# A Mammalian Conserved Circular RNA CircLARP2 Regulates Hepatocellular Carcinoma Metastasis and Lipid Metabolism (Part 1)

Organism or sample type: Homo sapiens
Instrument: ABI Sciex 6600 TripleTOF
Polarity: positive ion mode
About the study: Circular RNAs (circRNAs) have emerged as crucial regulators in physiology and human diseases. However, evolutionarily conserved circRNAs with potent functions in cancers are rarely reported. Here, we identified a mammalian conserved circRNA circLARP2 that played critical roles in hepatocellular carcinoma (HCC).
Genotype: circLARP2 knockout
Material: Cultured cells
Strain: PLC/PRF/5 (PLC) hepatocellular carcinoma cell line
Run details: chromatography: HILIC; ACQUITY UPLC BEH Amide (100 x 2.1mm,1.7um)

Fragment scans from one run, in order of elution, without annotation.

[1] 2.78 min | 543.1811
strong (>30%): 136.060 408.134
medium (5-30%): 276.098 390.120 390.137 407.141
weak (<5%): 71.015 119.034 137.061 146.984 184.079 204.067 294.100 350.118 360.088 360.104 360.120 427.355

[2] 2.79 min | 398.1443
strong (>30%): 85.028 136.061
medium (5-30%): 60.081 237.226 339.245
weak (<5%): 57.073 81.066 97.027 123.121 135.119 141.041 144.102 149.123 149.138 153.129 219.200 219.219 241.136

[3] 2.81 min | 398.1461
strong (>30%): 85.027 136.063
medium (5-30%): 60.081
weak (<5%): 81.071 83.088 97.030 97.101 121.103 135.119 144.097 149.131 153.127 219.208 237.221 255.159 283.191 339.242 398.145

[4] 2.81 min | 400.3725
strong (>30%): 85.028
medium (5-30%): 60.082 341.263
weak (<5%): 95.087 144.100 239.236

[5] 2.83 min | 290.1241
strong (>30%): 136.061 244.115
weak (<5%): 55.014 57.034 61.030 69.034 71.017 73.030 85.025 86.064 96.084 97.027 98.065 110.059 119.039 152.063 226.103 272.115

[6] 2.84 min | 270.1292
strong (>30%): 136.063 137.064
medium (5-30%): 138.070
weak (<5%): 57.035 85.025 119.034

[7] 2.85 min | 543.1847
strong (>30%): 136.059 408.127
medium (5-30%): 276.086 390.105
weak (<5%): 97.026 119.037 137.061 184.075 255.076 294.097 350.118 360.101 360.117 372.108 407.137

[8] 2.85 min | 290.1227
strong (>30%): 244.119
medium (5-30%): 97.052 98.058 124.078 226.111
weak (<5%): 74.061 86.061 96.081 97.045 100.075 109.032 110.056 126.091 140.073 154.078 170.079 224.098 226.126

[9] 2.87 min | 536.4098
strong (>30%): 536.413
medium (5-30%): 104.115 136.058 147.062 184.065 184.079 240.100 281.049 326.988 341.002 415.033 415.053
weak (<5%): 86.096 97.097 112.891 181.018 221.077 223.053

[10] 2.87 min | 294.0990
strong (>30%): 136.061
medium (5-30%): 113.046
weak (<5%): 69.032 71.010 73.027 87.023 99.020 113.055 115.021 115.029 119.037 119.042 137.065 141.035 159.041 159.055 162.077 164.067

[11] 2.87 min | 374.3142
strong (>30%): 85.028 86.031 136.063 374.310
medium (5-30%): 57.070 69.034 87.034 111.106 137.068 211.196 227.089 235.017 303.037

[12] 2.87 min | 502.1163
strong (>30%): 136.058 502.123
medium (5-30%): 235.023 270.802 361.225 443.260

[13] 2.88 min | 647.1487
strong (>30%): 136.066 512.100 512.122
medium (5-30%): 184.073 424.146 511.096 522.375

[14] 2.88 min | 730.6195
strong (>30%): 184.069
medium (5-30%): 86.094 185.079
weak (<5%): 104.106 124.999 547.513 589.518 712.533 712.578 712.597

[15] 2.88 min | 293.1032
strong (>30%): 136.059
medium (5-30%): 112.047
weak (<5%): 73.027 80.948 86.025 86.040 101.060 112.055 114.019 140.033 248.054 293.105

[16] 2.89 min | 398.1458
strong (>30%): 136.063
medium (5-30%): 85.027 97.026
weak (<5%): 69.030 113.040 115.038 137.064 141.033 143.054 169.072 173.063 197.060 215.071 215.086 227.069 266.096 266.116

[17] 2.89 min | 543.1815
strong (>30%): 136.058 408.139
medium (5-30%): 184.071 276.079 276.097 390.119 543.184
weak (<5%): 137.058 184.086 276.109 350.128 350.144 360.093 360.117 436.340 436.369

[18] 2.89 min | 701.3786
strong (>30%): 184.073
weak (<5%): 683.520 683.557

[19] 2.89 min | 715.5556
strong (>30%): 184.078
medium (5-30%): 86.098 338.057 340.057 393.059 395.025 395.042 448.038 701.536 701.559
weak (<5%): 196.067 287.040 289.043 340.042 342.025 391.036 393.073 444.059

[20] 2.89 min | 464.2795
strong (>30%): 85.027 126.020 135.120 208.063 339.270 464.284
medium (5-30%): 131.080 185.128 187.147 189.161 215.174 229.194 229.204 310.326 328.135 339.281 343.028

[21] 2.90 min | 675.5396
strong (>30%): 184.071
weak (<5%): 60.080 86.092 657.512 657.523

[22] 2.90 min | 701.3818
strong (>30%): 184.073
weak (<5%): 86.096 683.531

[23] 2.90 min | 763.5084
strong (>30%): 184.071 578.518 717.579 717.606 761.153

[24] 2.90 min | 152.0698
strong (>30%): 92.055 93.057
medium (5-30%): 58.068 65.041 66.052 67.043 94.074 106.068 107.070 122.058 123.070 138.058
weak (<5%): 43.031 59.017 59.074 77.034 78.034 80.048

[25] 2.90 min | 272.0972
strong (>30%): 136.061
medium (5-30%): 137.066 140.078
weak (<5%): 81.070 119.029 125.039 137.049 137.074 204.062 230.152

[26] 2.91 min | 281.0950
strong (>30%): 88.018 91.056 117.066 119.077 120.045 131.070 135.025 136.054 144.076 176.053 178.056 248.984

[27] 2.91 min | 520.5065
strong (>30%): 184.072 502.493
medium (5-30%): 60.082 71.073 86.090 97.096 104.109 112.891 133.088 136.063 264.265 280.262 502.329 502.348 502.468 502.515 508.363 520.499

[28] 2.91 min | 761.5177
strong (>30%): 184.076 761.520
medium (5-30%): 185.073 731.615 759.145
weak (<5%): 487.319 702.414 703.550 703.576 731.562 743.518

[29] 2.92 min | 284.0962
strong (>30%): 136.056
medium (5-30%): 135.042 148.065 152.062 176.051 177.069

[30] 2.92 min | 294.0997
strong (>30%): 136.061
medium (5-30%): 113.040
weak (<5%): 99.024 99.033 115.022 119.031 119.040 137.058 162.075 178.073

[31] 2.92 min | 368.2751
strong (>30%): 85.026
medium (5-30%): 59.053 60.079 69.070 101.057 133.099 136.059 146.055 305.043

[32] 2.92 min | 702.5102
strong (>30%): 184.072
medium (5-30%): 185.073
weak (<5%): 684.552

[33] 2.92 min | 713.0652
strong (>30%): 184.072 703.565
medium (5-30%): 338.044 340.044 391.043 393.033 685.563
weak (<5%): 124.999 285.036 336.055 342.032 389.059 395.038 444.055 446.041 446.086 448.029 685.534

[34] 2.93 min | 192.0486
strong (>30%): 118.072 119.036 120.087 146.048 147.023 147.036 149.044 175.028

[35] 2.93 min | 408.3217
strong (>30%): 125.002 136.060 184.071 408.318
medium (5-30%): 60.081 80.943 86.094 89.051 104.109 166.057 195.114 208.087

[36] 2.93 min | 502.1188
strong (>30%): 136.063
medium (5-30%): 205.027 235.021 264.254 331.051 443.242 459.253 466.318 484.288

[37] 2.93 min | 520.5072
strong (>30%): 86.094 104.100 104.110 136.064 184.075 502.481 502.532
medium (5-30%): 60.082 125.002 133.089 264.263 268.110 280.248 282.270 502.311 502.362 502.491

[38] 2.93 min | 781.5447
strong (>30%): 262.049
medium (5-30%): 184.069 184.078 244.049 749.540 763.516

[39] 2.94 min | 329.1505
strong (>30%): 77.036 81.067 91.055 93.070 93.078 96.923 98.989 108.075 110.094 121.096 133.098 149.092 154.076 168.085 226.130 240.065 268.252 269.063

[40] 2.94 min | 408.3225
strong (>30%): 86.094 125.000 136.063 184.069
medium (5-30%): 60.081 71.072 89.058 136.069 149.020 166.055 195.112 279.153 294.106

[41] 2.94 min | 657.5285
strong (>30%): 184.075 544.331 598.446
medium (5-30%): 474.486

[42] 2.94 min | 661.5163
strong (>30%): 184.073
weak (<5%): 86.098 104.103 643.491 643.516

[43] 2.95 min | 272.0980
strong (>30%): 136.061
medium (5-30%): 70.061 85.025 93.072 94.037 97.030 119.034 132.104 135.076 137.064 138.065 140.080 181.067 230.144

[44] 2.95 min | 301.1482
strong (>30%): 84.055 169.104 181.099
medium (5-30%): 70.062 84.064 85.025 126.066 136.084 141.110 151.097 152.078 240.222

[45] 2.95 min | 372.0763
strong (>30%): 136.063
medium (5-30%): 85.027 191.025
weak (<5%): 73.024 119.029 122.988 137.053 147.001 165.003 177.006 191.002 192.992 193.004 219.009 240.083 354.054

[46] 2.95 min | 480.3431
strong (>30%): 480.338
medium (5-30%): 86.098 104.105 184.071 240.102
weak (<5%): 44.051 60.079 71.068 98.983 111.117 114.888 124.997 125.137 136.066 166.066 181.020 279.268 339.281

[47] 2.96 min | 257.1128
strong (>30%): 125.068
medium (5-30%): 73.029 80.047 80.943 82.062 94.063 108.042 123.054 167.074

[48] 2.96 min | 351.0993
strong (>30%): 70.062 85.014 87.023 91.054 97.033 130.067 136.056 137.068 148.038 155.093 159.091 160.042 176.070 185.071 185.083 192.062 199.085 203.092

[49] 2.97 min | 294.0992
strong (>30%): 136.061
weak (<5%): 45.032 73.022 86.096 94.040 99.022 112.046 113.040 115.009 115.018 119.032 137.058 137.073 138.083 159.046 162.064 162.091 294.099

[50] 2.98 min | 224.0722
strong (>30%): 164.058
medium (5-30%): 45.035 55.014 55.027 56.046 70.022 72.050 82.027 83.030 84.046 94.035 95.021 110.025 112.035 119.028 121.051 122.033 124.033

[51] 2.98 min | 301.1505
strong (>30%): 70.067 84.055 98.061 141.108 151.096 152.077 169.104 169.116 240.220
medium (5-30%): 124.081 124.091 126.061 132.060 136.082 137.055 153.108 153.122

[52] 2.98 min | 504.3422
strong (>30%): 504.338
medium (5-30%): 44.048 86.091 98.915 265.269 363.283 445.256 445.279

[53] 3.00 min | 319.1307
strong (>30%): 81.065 109.101 123.024 141.031 141.038 167.052 283.286
medium (5-30%): 44.050 76.020 83.082 86.008 97.009 109.061 116.015 141.093 184.078 216.121 283.272

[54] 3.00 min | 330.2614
strong (>30%): 85.024 85.036
medium (5-30%): 57.035 71.081 91.048 93.065 94.070 98.982 105.069 108.083 120.073 121.060 163.034 226.961

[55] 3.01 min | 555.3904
strong (>30%): 184.069
medium (5-30%): 71.039 104.104 133.089
weak (<5%): 73.037 86.095 124.997 177.030 179.025 234.029 262.070 395.047 446.048 501.077 503.035

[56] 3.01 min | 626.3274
strong (>30%): 104.110 266.089 288.045 344.062 344.083 362.092
medium (5-30%): 109.069 166.060 266.098 284.994 288.060 362.116 450.654 578.416 608.321

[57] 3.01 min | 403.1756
strong (>30%): 226.151
medium (5-30%): 211.130 257.102 257.116 257.129 259.116 259.130
weak (<5%): 129.021 136.061 177.028 211.094 216.055 216.076 243.081 258.117 360.116

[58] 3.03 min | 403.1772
strong (>30%): 226.140
medium (5-30%): 211.124 257.113
weak (<5%): 112.898 129.023 211.137 216.068 242.077 243.094 258.113 259.100

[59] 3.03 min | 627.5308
strong (>30%): 57.066 95.083 104.113 203.180 341.284 341.294 363.085
medium (5-30%): 71.082 117.066 121.094 203.166 269.233 339.288 344.062 345.056 362.076 362.090 362.106

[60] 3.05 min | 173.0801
strong (>30%): 55.053 118.061
medium (5-30%): 91.050 111.044 117.060 131.059 145.071 155.077
